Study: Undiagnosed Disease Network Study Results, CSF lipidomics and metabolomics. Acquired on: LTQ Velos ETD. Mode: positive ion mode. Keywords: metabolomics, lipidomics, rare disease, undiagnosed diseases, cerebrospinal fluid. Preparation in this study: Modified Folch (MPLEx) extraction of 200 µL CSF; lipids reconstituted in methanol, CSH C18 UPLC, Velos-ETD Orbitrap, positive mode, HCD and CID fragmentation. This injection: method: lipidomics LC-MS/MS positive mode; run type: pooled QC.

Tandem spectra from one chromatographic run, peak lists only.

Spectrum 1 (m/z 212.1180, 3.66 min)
mz: 72.072; 99.012; 116.150; 126.002; 135.147; 141.124; 153.146; 154.143; 156.084; 170.202; 176.209; 177.176; 194.122; 195.138
I: 474; 276; 537; 221; 1348; 475; 1198; 868; 424; 981; 328; 2927; 4663; 10000

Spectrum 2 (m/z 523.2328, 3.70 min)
mz: 280.893; 328.150; 348.055; 375.267; 392.821; 414.913; 425.227; 439.176; 443.011; 443.974; 447.800; 458.812; 459.791; 461.221; 462.542; 463.205; 465.151; 479.008; 480.118; 481.075; 487.117; 488.327; 491.111; 504.909; 505.658; 506.311; 514.261; 514.883; 521.526
I: 300; 216; 230; 265; 291; 1002; 335; 278; 213; 425; 236; 2458; 314; 443; 311; 1582; 10000; 242; 390; 528; 275; 292; 289; 1057; 622; 396; 1353; 997; 202

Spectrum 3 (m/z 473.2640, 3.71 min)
mz: 199.236; 309.183; 327.117; 357.240; 358.919; 360.219; 361.321; 375.138; 383.447; 387.290; 388.227; 392.204; 406.857; 409.260; 410.061; 413.236; 414.133; 415.148; 417.088; 419.861; 425.316; 427.253; 430.317; 431.062; 435.227; 437.029; 440.367; 441.261; 445.286; 454.377; 455.200; 456.181; 461.174; 464.289; 467.258; 468.296
I: 436; 429; 480; 670; 525; 1506; 1100; 706; 925; 408; 714; 476; 448; 3352; 673; 6206; 1833; 3367; 1698; 1028; 4885; 1350; 456; 431; 634; 1630; 452; 973; 474; 1263; 4224; 1085; 810; 1695; 10000; 985

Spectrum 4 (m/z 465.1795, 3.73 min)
mz: 331.154; 377.085; 387.195; 409.102; 433.145; 433.767
I: 465; 241; 6479; 3813; 10000; 262

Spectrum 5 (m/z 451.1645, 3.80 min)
mz: 331.064; 387.110; 395.024; 433.063; 434.239
I: 341; 4929; 10000; 4302; 204

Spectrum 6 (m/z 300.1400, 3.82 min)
mz: 86.093; 112.064; 142.067; 146.116; 151.200; 160.122; 168.073; 168.885; 179.985; 183.143; 198.204; 202.182; 214.862; 216.213; 219.112; 221.171; 222.118; 226.106; 240.157; 240.956; 241.809; 243.029; 244.253; 253.314; 254.204; 258.221; 259.071; 264.142; 265.200; 268.204; 272.232; 274.861; 281.184; 282.213; 283.080; 284.943
I: 240; 224; 545; 246; 246; 6520; 235; 216; 239; 379; 258; 1041; 677; 348; 215; 654; 248; 596; 437; 1407; 552; 488; 250; 453; 1843; 751; 752; 765; 1031; 807; 896; 276; 1146; 10000; 5663; 317

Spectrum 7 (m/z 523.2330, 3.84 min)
mz: 211.134; 243.190; 250.097; 277.181; 282.690; 322.340; 415.328; 425.398; 438.240; 443.796; 444.763; 454.356; 458.749; 463.092; 464.207; 465.135; 465.902; 479.011; 481.026; 487.201; 491.137; 493.163; 504.416; 505.449; 506.279; 513.914; 514.902
I: 355; 222; 201; 224; 258; 297; 630; 470; 240; 1151; 272; 261; 1488; 1368; 326; 10000; 531; 1118; 502; 413; 301; 302; 263; 1110; 527; 1226; 4587

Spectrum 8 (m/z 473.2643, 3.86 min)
mz: 127.136; 306.974; 314.918; 320.336; 320.953; 331.201; 341.225; 350.327; 353.180; 359.071; 360.244; 361.184; 373.242; 387.464; 402.700; 409.169; 413.206; 414.298; 415.181; 417.340; 425.386; 427.404; 428.445; 430.477; 432.271; 437.300; 441.132; 445.358; 451.878; 455.231; 456.272; 461.716; 464.245; 467.379; 468.297
I: 364; 222; 247; 205; 333; 238; 248; 601; 230; 391; 382; 256; 230; 501; 623; 1293; 1520; 679; 530; 608; 4871; 461; 357; 275; 291; 460; 410; 210; 227; 3140; 453; 722; 801; 10000; 384

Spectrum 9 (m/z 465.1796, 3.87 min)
mz: 331.084; 377.025; 387.170; 409.076; 433.125
I: 422; 241; 6357; 3567; 10000

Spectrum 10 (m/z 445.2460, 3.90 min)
mz: 363.131; 385.180; 386.382; 403.048; 409.183; 413.406; 427.217; 428.301; 429.086; 436.836
I: 320; 581; 318; 316; 311; 284; 6108; 10000; 1829; 296

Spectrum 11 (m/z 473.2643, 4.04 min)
mz: 85.090; 127.159; 270.998; 331.153; 360.273; 375.143; 387.988; 402.832; 408.725; 409.681; 413.011; 415.346; 417.322; 419.971; 425.511; 427.363; 428.367; 452.176; 455.262; 461.840; 467.374; 468.238
I: 237; 419; 229; 273; 214; 230; 205; 606; 232; 277; 890; 643; 519; 812; 5361; 302; 226; 288; 735; 311; 10000; 855

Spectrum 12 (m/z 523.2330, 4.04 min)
mz: 211.060; 327.225; 371.195; 410.009; 415.287; 415.980; 425.121; 429.678; 449.222; 455.278; 463.142; 464.082; 465.150; 476.550; 483.469; 491.306; 504.617; 505.271; 506.195; 514.217; 515.069; 517.443
I: 267; 365; 216; 229; 259; 251; 395; 344; 331; 240; 3374; 497; 10000; 336; 229; 393; 831; 506; 1476; 736; 554; 228

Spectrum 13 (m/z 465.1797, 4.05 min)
mz: 331.138; 377.121; 387.206; 408.436; 409.122; 433.145
I: 384; 266; 6025; 261; 4548; 10000

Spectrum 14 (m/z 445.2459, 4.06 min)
mz: 316.324; 389.018; 409.062; 427.262; 428.265; 429.087; 436.803
I: 232; 272; 491; 4250; 10000; 1962; 320

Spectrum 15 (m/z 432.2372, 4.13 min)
mz: 98.984; 117.010; 117.878; 133.085; 147.020; 147.117; 177.108; 220.927; 228.859; 233.154; 244.997; 301.217; 321.027; 331.130; 368.304; 377.091; 387.193; 396.298; 414.307
I: 1004; 1829; 545; 1362; 1088; 877; 646; 517; 545; 1815; 1709; 1157; 995; 10000; 762; 2810; 5488; 3059; 1014

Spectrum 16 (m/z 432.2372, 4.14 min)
mz: 147.055; 245.010; 319.181; 321.008; 347.142; 355.311; 372.009; 374.181; 377.018; 387.122; 391.222; 396.232; 397.113; 403.142; 414.333; 415.187; 432.237
I: 282; 384; 1595; 3154; 992; 294; 225; 203; 9468; 7212; 205; 2903; 247; 220; 3232; 10000; 556

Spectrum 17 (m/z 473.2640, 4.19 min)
mz: 133.141; 175.142; 199.087; 241.200; 291.300; 306.793; 329.103; 345.314; 357.195; 361.231; 387.168; 409.154; 415.196; 416.213; 416.957; 417.686; 419.778; 423.435; 425.275; 427.301; 438.277; 455.305; 461.710; 464.925; 467.461
I: 318; 210; 230; 423; 278; 389; 312; 229; 698; 345; 334; 364; 1659; 269; 739; 731; 621; 446; 5176; 775; 1213; 614; 428; 746; 10000

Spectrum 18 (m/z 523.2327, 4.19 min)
mz: 463.108; 465.155; 465.936; 476.795; 505.208
I: 1064; 10000; 309; 208; 286

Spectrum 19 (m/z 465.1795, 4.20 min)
mz: 331.152; 377.113; 387.205; 409.156; 433.137; 433.769
I: 402; 316; 6304; 4165; 10000; 257

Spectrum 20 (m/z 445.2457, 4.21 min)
mz: 287.291; 387.103; 407.298; 426.262; 427.276; 428.220; 429.047; 436.817
I: 258; 370; 313; 351; 4172; 10000; 1017; 291

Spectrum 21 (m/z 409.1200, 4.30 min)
mz: 331.068; 377.039
I: 6270; 10000

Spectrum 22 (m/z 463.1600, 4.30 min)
mz: 275.008; 351.040; 407.102; 463.164
I: 1307; 1672; 10000; 3855

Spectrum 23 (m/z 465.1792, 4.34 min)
mz: 331.084; 377.043; 387.132; 409.082; 433.114; 433.766
I: 431; 311; 6284; 6182; 10000; 215

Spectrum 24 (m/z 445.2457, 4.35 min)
mz: 118.140; 128.126; 186.957; 195.166; 209.120; 227.150; 230.159; 269.146; 282.222; 287.118; 333.128; 355.267; 365.118; 372.961; 375.383; 382.699; 384.378; 385.299; 386.144; 387.243; 389.150; 391.088; 401.264; 404.416; 409.099; 412.261; 413.077; 415.155; 417.147; 421.910; 425.409; 427.339; 428.218; 429.148; 436.740
I: 487; 312; 1030; 310; 236; 427; 1010; 869; 930; 2699; 1241; 1220; 832; 900; 877; 619; 1172; 770; 889; 3530; 1150; 585; 1704; 1554; 1671; 243; 1726; 1715; 664; 607; 1023; 8786; 8281; 10000; 574

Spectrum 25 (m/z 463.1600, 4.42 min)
mz: 275.008; 351.040; 407.102; 463.165
I: 892; 1821; 10000; 2722

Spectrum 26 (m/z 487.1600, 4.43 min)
mz: 415.104; 426.340; 427.200; 431.250; 440.028; 469.364; 476.461; 481.914
I: 1636; 1505; 1291; 4548; 10000; 1331; 1603; 1864

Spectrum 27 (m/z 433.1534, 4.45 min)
mz: 147.002; 321.022; 347.076; 377.028; 377.685; 388.170
I: 300; 2469; 566; 10000; 247; 244

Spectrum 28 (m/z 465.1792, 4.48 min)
mz: 331.113; 377.049; 387.119; 408.360; 409.078; 433.074; 433.776
I: 465; 239; 6616; 219; 2405; 10000; 321

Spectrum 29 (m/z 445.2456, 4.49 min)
mz: 97.093; 122.891; 145.130; 177.036; 205.832; 219.254; 221.255; 235.109; 263.146; 270.161; 277.154; 287.123; 339.302; 341.027; 347.355; 355.882; 357.368; 373.331; 381.240; 382.079; 383.213; 384.941; 387.189; 401.065; 403.403; 407.119; 409.433; 413.219; 419.163; 420.009; 422.211; 427.312; 429.014
I: 625; 746; 1061; 2469; 1057; 408; 334; 661; 725; 248; 2594; 1537; 937; 603; 984; 445; 1310; 750; 808; 678; 466; 3286; 1854; 1615; 304; 985; 3399; 2628; 1196; 3484; 829; 10000; 8688

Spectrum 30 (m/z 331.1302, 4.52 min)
mz: 83.066; 101.028; 175.000; 180.991; 226.995; 231.040; 275.040; 301.148; 303.356; 313.147; 331.131
I: 1112; 474; 7368; 656; 982; 4021; 10000; 268; 431; 757; 2228

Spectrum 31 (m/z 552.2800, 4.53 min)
mz: 305.300; 346.011; 356.326; 372.355; 379.071; 409.301; 419.360; 450.053; 451.353; 459.083; 463.885; 465.167; 466.555; 467.226; 471.026; 480.126; 480.965; 484.767; 488.994; 492.112; 494.411; 495.256; 499.579; 500.381; 502.832; 506.377; 509.199; 520.299; 529.556; 533.779; 534.500; 535.307; 538.489; 543.830; 544.526; 546.209
I: 292; 332; 367; 319; 352; 1085; 817; 395; 422; 327; 421; 10000; 1411; 619; 646; 302; 566; 1881; 593; 1643; 872; 2010; 2114; 561; 682; 1425; 679; 712; 364; 863; 847; 1283; 974; 3801; 771; 2827

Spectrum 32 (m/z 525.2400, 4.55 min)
mz: 419.283; 447.202; 453.189; 453.842; 457.750; 463.400; 464.221; 465.283; 466.242; 467.194; 469.111; 483.146; 507.246; 508.032; 516.244; 516.923
I: 274; 248; 1443; 251; 473; 4546; 242; 627; 1095; 1094; 3318; 2203; 479; 435; 10000; 2651

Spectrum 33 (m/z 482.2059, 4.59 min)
mz: 297.094; 414.281; 419.796; 421.506; 422.983; 424.140; 425.112; 426.171; 429.242; 440.072; 441.149; 447.291; 453.089; 464.249; 465.202
I: 1638; 301; 2251; 211; 1605; 767; 974; 1206; 628; 1106; 512; 220; 600; 994; 10000

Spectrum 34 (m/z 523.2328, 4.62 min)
mz: 123.082; 303.169; 317.112; 372.348; 385.427; 387.284; 388.238; 406.884; 416.236; 425.224; 441.432; 453.068; 455.283; 456.712; 461.336; 463.190; 464.200; 465.164; 466.068; 467.164; 471.366; 476.451; 479.062; 480.866; 485.188; 487.257; 493.387; 505.095; 506.293; 517.021
I: 223; 202; 677; 550; 264; 927; 513; 391; 236; 312; 235; 259; 404; 295; 205; 2206; 699; 10000; 281; 699; 406; 909; 474; 1137; 626; 416; 319; 1024; 516; 248

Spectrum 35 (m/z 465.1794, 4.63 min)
mz: 331.124; 369.194; 377.034; 387.172; 387.774; 409.119; 415.230; 424.197; 433.135; 447.115; 456.066
I: 480; 326; 285; 6797; 240; 4902; 238; 201; 10000; 419; 349

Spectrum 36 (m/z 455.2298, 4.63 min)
mz: 95.086; 124.988; 133.085; 185.819; 187.077; 205.935; 215.070; 233.115; 243.065; 243.100; 247.096; 261.112; 289.107; 331.130; 387.193; 388.465; 413.195; 446.964
I: 314; 220; 291; 233; 615; 218; 971; 278; 408; 260; 862; 1748; 1667; 10000; 5044; 216; 500; 242

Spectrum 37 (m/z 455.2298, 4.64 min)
mz: 319.125; 335.064; 355.792; 362.925; 365.172; 381.112; 387.149; 394.405; 395.216; 397.086; 409.121; 410.471; 411.407; 413.257; 414.115; 419.200; 425.252; 427.224; 436.401; 437.265; 438.210
I: 215; 1362; 296; 1461; 484; 3542; 10000; 336; 1565; 296; 1057; 226; 271; 352; 216; 210; 237; 2189; 356; 1674; 314

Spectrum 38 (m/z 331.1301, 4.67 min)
mz: 83.077; 101.043; 175.035; 181.003; 227.081; 231.045; 275.045; 301.189; 313.230
I: 837; 450; 6650; 638; 818; 4028; 10000; 273; 242

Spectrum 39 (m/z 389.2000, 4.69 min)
mz: 175.015; 176.019; 177.020; 232.082; 233.083; 276.071; 277.073; 331.130; 332.134; 333.136; 389.199
I: 380; 317; 369; 306; 278; 250; 456; 323; 2788; 10000; 1949

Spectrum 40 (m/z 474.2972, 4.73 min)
mz: 227.190; 300.113; 330.138; 331.200; 356.233; 357.187; 370.796; 375.275; 380.217; 381.163; 386.273; 387.189; 389.115; 392.076; 396.268; 402.299; 413.973; 414.990; 416.216; 418.224; 419.163; 425.808; 427.047; 428.216; 429.015; 432.893; 438.060; 439.300; 440.407; 442.534; 455.301; 456.317; 457.254; 466.316; 467.802; 468.493
I: 329; 6440; 367; 1942; 10000; 581; 308; 402; 701; 801; 328; 6187; 849; 317; 344; 356; 948; 1350; 538; 1539; 565; 645; 460; 609; 504; 586; 559; 613; 373; 536; 879; 4275; 4543; 373; 2498; 652
